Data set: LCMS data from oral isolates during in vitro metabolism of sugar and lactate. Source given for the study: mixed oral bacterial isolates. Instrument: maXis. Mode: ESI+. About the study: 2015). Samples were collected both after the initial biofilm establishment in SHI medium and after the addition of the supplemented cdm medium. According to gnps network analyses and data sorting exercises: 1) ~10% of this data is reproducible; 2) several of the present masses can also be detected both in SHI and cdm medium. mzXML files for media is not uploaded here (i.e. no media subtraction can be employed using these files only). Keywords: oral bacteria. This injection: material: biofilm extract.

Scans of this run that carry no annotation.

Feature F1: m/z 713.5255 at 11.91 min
    321.208 ... 34
    337.267 ... 34
    339.218 ... 78
    353.237 ... 46
    357.233 ... 43
    358.228 ... 34
    381.229 ... 281
    382.234 ... 108
    399.190 ... 64
    399.241 ... 999
    400.243 ... 320
    401.240 ... 86
    417.250 ... 226
    418.249 ... 73

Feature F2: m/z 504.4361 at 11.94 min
    175.034 ... 239
    193.145 ... 137
    202.148 ... 156
    267.288 ... 149
    307.241 ... 168
    328.320 ... 308
    331.776 ... 144
    340.769 ... 362
    341.277 ... 450
    347.146 ... 137
    347.296 ... 880
    347.387 ... 151
    347.416 ... 133
    347.789 ... 303
    348.309 ... 142
    349.292 ... 133
    350.309 ... 196
    350.372 ... 147
    356.309 ... 163
    366.270 ... 750
    372.273 ... 159
    384.271 ... 220
    386.305 ... 151
    424.238 ... 135
    482.508 ... 215
    495.663 ... 156
    502.363 ... 135
    504.431 ... 999

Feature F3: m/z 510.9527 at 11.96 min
    185.117 ... 61
    266.085 ... 61
    304.203 ... 62
    306.199 ... 60
    310.307 ... 160
    312.296 ... 83
    336.257 ... 219
    347.297 ... 490
    347.342 ... 58
    347.369 ... 61
    347.795 ... 407
    348.800 ... 74
    354.267 ... 100
    355.267 ... 77
    356.295 ... 179
    356.786 ... 63
    366.264 ... 248
    367.277 ... 149
    372.279 ... 87
    384.281 ... 70
    385.268 ... 72
    388.285 ... 67
    426.331 ... 59
    490.127 ... 58
    494.127 ... 59
    508.299 ... 120
    509.310 ... 58
    510.950 ... 999

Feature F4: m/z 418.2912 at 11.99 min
    133.107 ... 70
    204.093 ... 89
    270.178 ... 68
    273.160 ... 56
    281.916 ... 81
    287.817 ... 92
    321.200 ... 43
    328.236 ... 50
    331.214 ... 60
    337.257 ... 50
    338.263 ... 46
    349.192 ... 57
    350.302 ... 999
    351.302 ... 272
    351.878 ... 43
    352.298 ... 120
    353.085 ... 88
    357.221 ... 52
    361.285 ... 61
    366.272 ... 64
    367.271 ... 45
    371.283 ... 45
    371.398 ... 49
    372.300 ... 57
    391.326 ... 49
    399.311 ... 59
    408.261 ... 39
    418.286 ... 113

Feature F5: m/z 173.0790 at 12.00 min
    130.964 ... 87
    132.014 ... 54
    133.930 ... 128
    134.101 ... 108
    145.929 ... 102
    156.047 ... 106
    156.891 ... 87
    173.079 ... 999

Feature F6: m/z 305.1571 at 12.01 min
    145.098 ... 100
    186.977 ... 66
    189.051 ... 116
    204.147 ... 80
    245.218 ... 68
    257.232 ... 63
    261.177 ... 54
    277.188 ... 76
    285.224 ... 74
    305.155 ... 999

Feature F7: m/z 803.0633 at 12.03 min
    116.053 ... 199
    172.115 ... 671
    173.120 ... 62
    174.110 ... 77
    184.072 ... 78
    324.884 ... 35
    350.302 ... 31
    432.995 ... 999
    433.994 ... 207
    434.994 ... 514
    435.995 ... 78
    436.987 ... 49
    471.104 ... 174
    472.112 ... 39
    473.104 ... 165
    474.104 ... 57
    638.097 ... 32

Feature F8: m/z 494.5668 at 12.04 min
    140.960 ... 112
    168.989 ... 79
    215.160 ... 118
    254.292 ... 110
    259.212 ... 102
    270.323 ... 135
    310.905 ... 83
    324.296 ... 112
    346.786 ... 85
    350.312 ... 110
    367.828 ... 79
    398.890 ... 85
    407.445 ... 54
    426.853 ... 69
    427.145 ... 77
    455.309 ... 85
    457.311 ... 91
    476.307 ... 71
    480.408 ... 129
    480.739 ... 98
    488.780 ... 58
    491.428 ... 93
    492.001 ... 96
    492.253 ... 77
    492.322 ... 139
    492.381 ... 91
    492.558 ... 75
    494.561 ... 999

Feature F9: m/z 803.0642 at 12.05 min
    116.052 ... 260
    117.057 ... 42
    158.960 ... 39
    172.114 ... 714
    173.125 ... 64
    174.114 ... 37
    184.073 ... 175
    388.869 ... 37
    392.883 ... 50
    431.256 ... 37
    432.996 ... 999
    433.996 ... 250
    434.406 ... 49
    434.991 ... 496
    435.040 ... 46
    435.996 ... 115
    436.990 ... 55
    471.100 ... 168
    472.104 ... 116
    473.104 ... 131
    474.104 ... 103
    475.089 ... 49
    551.810 ... 36
    600.354 ... 37
    626.148 ... 37
    655.019 ... 45
    800.662 ... 40
    803.059 ... 36

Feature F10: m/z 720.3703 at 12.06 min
    116.053 ... 238
    118.051 ... 55
    124.997 ... 56
    172.115 ... 461
    173.116 ... 98
    177.163 ... 55
    184.072 ... 607
    188.965 ... 92
    204.084 ... 101
    228.870 ... 55
    270.067 ... 53
    296.899 ... 54
    308.296 ... 79
    350.263 ... 99
    350.301 ... 223
    351.307 ... 121
    354.335 ... 55
    393.054 ... 999
    394.055 ... 276
    395.051 ... 376
    396.054 ... 54
    433.196 ... 57
    514.953 ... 54
    577.551 ... 88
    578.555 ... 75
    677.565 ... 62
    717.585 ... 135
    718.591 ... 76

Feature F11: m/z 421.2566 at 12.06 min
    98.974 ... 116
    123.116 ... 87
    125.059 ... 96
    138.134 ... 113
    153.056 ... 120
    171.062 ... 92
    175.958 ... 168
    194.105 ... 135
    227.175 ... 87
    279.216 ... 98
    282.916 ... 107
    288.169 ... 118
    288.926 ... 85
    309.135 ... 85
    337.868 ... 148
    338.296 ... 85
    350.293 ... 98
    361.227 ... 70
    365.210 ... 63
    365.363 ... 83
    381.001 ... 166
    391.692 ... 118
    401.972 ... 100
    418.273 ... 135
    419.281 ... 183
    419.310 ... 137
    419.329 ... 83
    421.255 ... 999

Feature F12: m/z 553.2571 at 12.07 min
    128.932 ... 70
    135.010 ... 103
    167.147 ... 123
    171.068 ... 59
    264.266 ... 117
    265.264 ... 56
    270.974 ... 60
    272.263 ... 61
    275.279 ... 59
    285.109 ... 59
    304.909 ... 57
    306.269 ... 60
    317.065 ... 60
    354.973 ... 54
    407.734 ... 73
    419.186 ... 63
    420.181 ... 121
    459.843 ... 54
    478.786 ... 74
    518.482 ... 105
    535.541 ... 70
    536.495 ... 110
    537.500 ... 53
    550.622 ... 67
    551.363 ... 70
    551.492 ... 64
    551.613 ... 63
    553.257 ... 999

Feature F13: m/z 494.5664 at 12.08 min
    98.095 ... 77
    135.004 ... 77
    156.914 ... 79
    170.015 ... 98
    174.127 ... 68
    220.929 ... 82
    222.188 ... 68
    242.280 ... 67
    243.939 ... 86
    250.154 ... 64
    267.125 ... 78
    270.313 ... 68
    271.328 ... 70
    288.928 ... 64
    316.945 ... 89
    326.961 ... 60
    361.145 ... 63
    393.056 ... 53
    425.846 ... 64
    436.866 ... 88
    451.343 ... 59
    453.324 ... 57
    454.167 ... 56
    475.326 ... 61
    477.272 ... 86
    492.443 ... 59
    492.544 ... 70
    494.566 ... 999

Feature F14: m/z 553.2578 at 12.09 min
    135.115 ... 28
    143.104 ... 27
    177.112 ... 32
    233.193 ... 25
    252.260 ... 43
    264.267 ... 114
    265.277 ... 32
    282.294 ... 26
    292.898 ... 33
    299.164 ... 34
    299.350 ... 25
    331.229 ... 27
    357.192 ... 31
    419.184 ... 75
    419.284 ... 25
    420.186 ... 30
    446.292 ... 25
    501.289 ... 27
    506.283 ... 27
    508.497 ... 26
    515.423 ... 27
    518.494 ... 27
    519.478 ... 27
    536.502 ... 65
    550.310 ... 47
    550.621 ... 26
    551.619 ... 27
    553.254 ... 999

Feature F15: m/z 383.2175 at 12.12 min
    116.054 ... 252
    118.047 ... 75
    119.083 ... 73
    122.065 ... 63
    122.947 ... 71
    150.968 ... 44
    156.141 ... 99
    167.995 ... 129
    172.114 ... 858
    173.118 ... 69
    173.143 ... 58
    174.111 ... 49
    182.017 ... 67
    204.939 ... 41
    215.002 ... 84
    247.940 ... 51
    294.316 ... 75
    311.944 ... 62
    313.211 ... 60
    315.017 ... 106
    334.103 ... 48
    349.281 ... 55
    350.040 ... 55
    360.243 ... 85
    381.287 ... 73
    383.214 ... 999

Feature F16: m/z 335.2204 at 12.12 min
    149.030 ... 59
    149.047 ... 88
    183.003 ... 88
    208.886 ... 76
    223.094 ... 44
    237.262 ... 62
    258.889 ... 88
    269.867 ... 53
    286.213 ... 53
    306.196 ... 66
    313.197 ... 57
    333.151 ... 79
    333.271 ... 69
    335.219 ... 999

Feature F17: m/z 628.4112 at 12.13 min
    107.085 ... 170
    135.004 ... 111
    153.056 ... 95
    172.118 ... 124
    200.953 ... 93
    226.949 ... 115
    282.287 ... 122
    284.122 ... 122
    294.180 ... 167
    321.072 ... 99
    321.917 ... 95
    332.715 ... 93
    337.268 ... 212
    342.865 ... 156
    343.261 ... 147
    344.271 ... 113
    348.958 ... 140
    350.306 ... 108
    379.306 ... 129
    384.307 ... 99
    405.884 ... 115
    426.919 ... 111
    427.315 ... 115
    439.127 ... 106
    511.369 ... 118
    515.757 ... 120
    626.502 ... 113
    628.411 ... 999

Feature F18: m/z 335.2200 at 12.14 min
    135.004 ... 254
    135.022 ... 210
    149.026 ... 286
    165.131 ... 219
    207.133 ... 312
    288.838 ... 277
    311.185 ... 232
    321.314 ... 161
    326.238 ... 201
    332.091 ... 143
    333.151 ... 228
    333.242 ... 156
    335.222 ... 999

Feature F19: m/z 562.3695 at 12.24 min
    196.115 ... 398
    197.120 ... 167
    198.113 ... 158
    198.147 ... 219
    238.121 ... 279
    245.087 ... 143
    256.262 ... 355
    257.265 ... 267
    258.264 ... 146
    264.270 ... 161
    281.155 ... 164
    283.281 ... 158
    323.192 ... 261
    324.201 ... 170
    325.211 ... 155
    417.810 ... 149
    487.689 ... 152
    503.202 ... 155
    517.404 ... 149
    559.047 ... 228
    559.435 ... 501
    559.871 ... 176
    560.284 ... 252
    560.320 ... 161
    560.388 ... 146
    560.435 ... 547
    560.538 ... 188
    562.366 ... 999

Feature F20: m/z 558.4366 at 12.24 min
    95.081 ... 106
    153.002 ... 116
    162.134 ... 154
    172.105 ... 113
    196.109 ... 149
    200.947 ... 135
    204.096 ... 104
    216.921 ... 135
    226.951 ... 116
    256.263 ... 999
    257.264 ... 144
    258.264 ... 149
    261.077 ... 135
    262.078 ... 118
    264.267 ... 111
    281.148 ... 128
    285.129 ... 111
    285.926 ... 137
    288.916 ... 123
    323.197 ... 236
    331.171 ... 123
    363.213 ... 106
    441.859 ... 146
    497.335 ... 106
    513.387 ... 139
    514.411 ... 106
    556.443 ... 135
    558.436 ... 898

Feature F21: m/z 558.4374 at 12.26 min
    102.090 ... 112
    137.009 ... 64
    146.982 ... 60
    196.085 ... 79
    197.115 ... 60
    230.252 ... 56
    256.262 ... 899
    257.264 ... 156
    258.273 ... 64
    260.084 ... 63
    264.264 ... 60
    265.277 ... 62
    283.301 ... 70
    286.957 ... 55
    288.921 ... 76
    301.215 ... 58
    311.266 ... 57
    352.921 ... 74
    374.303 ... 62
    431.033 ... 53
    442.278 ... 61
    471.162 ... 58
    519.508 ... 78
    519.956 ... 66
    521.173 ... 53
    555.997 ... 64
    556.471 ... 51
    558.435 ... 999

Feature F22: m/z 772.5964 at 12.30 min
    124.992 ... 105
    136.111 ... 103
    184.073 ... 999
    213.142 ... 93
    266.043 ... 116
    276.909 ... 99
    280.264 ... 118
    327.296 ... 88
    329.005 ... 123
    335.258 ... 103
    345.871 ... 93
    354.853 ... 88
    381.200 ... 140
    399.191 ... 202
    440.964 ... 114
    441.211 ... 93
    445.225 ... 129
    458.879 ... 103
    484.907 ... 97
    494.583 ... 144
    522.232 ... 181
    606.612 ... 103
    624.277 ... 108
    686.573 ... 112
    694.506 ... 95
    769.255 ... 99
    769.598 ... 99
    772.607 ... 151

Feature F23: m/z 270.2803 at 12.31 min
    95.084 ... 82
    105.066 ... 87
    119.080 ... 88
    123.121 ... 56
    133.101 ... 97
    135.006 ... 95
    142.077 ... 85
    148.121 ... 83
    149.132 ... 169
    152.146 ... 106
    160.118 ... 83
    173.130 ... 92
    176.123 ... 70
    177.160 ... 75
    185.131 ... 88
    187.148 ... 100
    200.152 ... 60
    201.160 ... 99
    203.133 ... 61
    203.903 ... 56
    215.190 ... 71
    217.957 ... 112
    227.172 ... 106
    229.193 ... 104
    229.223 ... 61
    270.279 ... 999

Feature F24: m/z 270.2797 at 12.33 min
    95.086 ... 41
    111.115 ... 69
    121.104 ... 69
    135.001 ... 47
    135.117 ... 61
    145.099 ... 44
    147.117 ... 51
    148.128 ... 112
    173.128 ... 61
    175.150 ... 62
    177.160 ... 68
    185.134 ... 49
    189.163 ... 75
    227.173 ... 57
    228.197 ... 64
    231.137 ... 55
    231.210 ... 50
    244.041 ... 68
    251.204 ... 67
    257.092 ... 62
    270.280 ... 999

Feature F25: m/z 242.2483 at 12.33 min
    93.073 ... 56
    95.870 ... 59
    152.106 ... 89
    181.150 ... 75
    183.095 ... 80
    203.140 ... 80
    212.132 ... 82
    219.939 ... 105
    221.157 ... 92
    240.192 ... 238
    240.226 ... 93
    242.247 ... 999

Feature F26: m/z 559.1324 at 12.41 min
    136.111 ... 113
    197.948 ... 160
    198.004 ... 141
    240.020 ... 125
    256.265 ... 515
    257.255 ... 136
    273.262 ... 89
    284.908 ... 149
    285.923 ... 113
    287.244 ... 130
    321.211 ... 105
    324.203 ... 194
    353.916 ... 127
    380.869 ... 102
    385.279 ... 122
    395.320 ... 160
    444.864 ... 136
    488.234 ... 177
    491.759 ... 108
    499.321 ... 100
    519.479 ... 172
    538.520 ... 172
    556.105 ... 97
    556.284 ... 113
    556.589 ... 147
    557.355 ... 252
    557.396 ... 149
    559.133 ... 999

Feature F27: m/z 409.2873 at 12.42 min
    161.990 ... 75
    167.989 ... 109
    175.034 ... 88
    184.078 ... 172
    194.114 ... 85
    201.130 ... 111
    209.128 ... 85
    221.171 ... 102
    222.108 ... 82
    243.181 ... 83
    262.255 ... 83
    264.268 ... 226
    265.265 ... 99
    282.280 ... 97
    283.277 ... 128
    297.164 ... 87
    301.215 ... 85
    305.260 ... 90
    331.000 ... 78
    342.213 ... 87
    363.300 ... 80
    365.781 ... 107
    368.252 ... 99
    371.287 ... 82
    406.329 ... 87
    406.409 ... 83
    407.343 ... 99
    409.284 ... 999

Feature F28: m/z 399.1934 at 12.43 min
    98.960 ... 135
    116.049 ... 143
    117.052 ... 102
    117.960 ... 94
    124.998 ... 149
    129.988 ... 149
    130.978 ... 157
    135.115 ... 165
    160.088 ... 157
    161.089 ... 135
    162.946 ... 184
    172.115 ... 999
    173.083 ... 132
    173.123 ... 113
    174.942 ... 149
    184.074 ... 143
    186.126 ... 212
    249.126 ... 135
    259.122 ... 121
    264.261 ... 96
    270.921 ... 127
    300.201 ... 99
    313.151 ... 127
    329.966 ... 124
    332.273 ... 96
    339.223 ... 171
    371.225 ... 176
    380.761 ... 132

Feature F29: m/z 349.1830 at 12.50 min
    164.143 ... 72
    167.989 ... 92
    184.074 ... 332
    194.930 ... 90
    226.115 ... 112
    230.197 ... 70
    256.253 ... 74
    264.271 ... 214
    267.278 ... 57
    272.250 ... 65
    282.906 ... 68
    286.176 ... 105
    301.761 ... 125
    304.957 ... 68
    306.252 ... 96
    309.204 ... 162
    311.236 ... 142
    312.085 ... 116
    327.220 ... 92
    329.242 ... 129
    347.339 ... 83
    349.184 ... 999

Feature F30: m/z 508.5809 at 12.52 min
    128.140 ... 90
    161.097 ... 103
    177.120 ... 71
    184.890 ... 72
    200.950 ... 80
    204.093 ... 112
    206.109 ... 67
    220.157 ... 74
    226.172 ... 77
    239.961 ... 87
    249.101 ... 79
    256.296 ... 107
    263.065 ... 79
    277.188 ... 93
    288.913 ... 75
    310.922 ... 64
    335.961 ... 75
    372.865 ... 84
    398.794 ... 69
    418.079 ... 84
    438.911 ... 75
    439.132 ... 77
    465.339 ... 92
    467.325 ... 67
    492.465 ... 74
    506.251 ... 67
    506.574 ... 77
    508.582 ... 999
